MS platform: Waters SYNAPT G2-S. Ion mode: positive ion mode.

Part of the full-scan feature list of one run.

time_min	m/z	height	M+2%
9.36	295.125	2.3e3	-
9.36	168.045	2.0e3	-
9.36	408.173	1.8e3	-
9.36	414.162	1.3e3	-
9.36	118.085	1.3e3	-
9.36	127.073	1.2e3	-
9.36	240.229	1.2e3	-
9.36	373.136	1.1e3	-
9.36	155.068	9.1e2	-
9.36	304.080	8.5e2	-
9.36	253.114	8.4e2	-
9.36	364.136	8.3e2	-
9.36	319.127	8.2e2	-
9.36	764.627	7.8e2	-
9.36	435.173	6.3e2	-
9.36	194.151	6.0e2	-
9.36	400.134	6.0e2	-
9.38	226.104	4.1e3	-
9.38	182.078	3.5e3	-
9.38	312.151	2.8e3	-
9.38	432.173	2.6e3	-
9.38	180.100	1.2e3	-
9.38	208.094	1.1e3	-
9.38	163.073	1.0e3	-
9.38	417.160	7.7e2	-
9.38	280.113	7.4e2	-
9.38	166.084	7.4e2	-
9.38	243.130	7.2e2	-
9.38	185.078	7.1e2	-
9.38	228.086	7.0e2	-
9.38	232.093	5.9e2	-
9.39	346.126	2.4e3	-
9.39	154.084	2.1e3	-
9.39	302.099	2.0e3	-
9.39	149.024	1.4e3	-
9.39	337.137	1.2e3	-
9.39	164.089	1.2e3	-
9.39	415.146	1.0e3	-
9.39	199.105	1.0e3	-
9.39	324.142	7.9e2	-
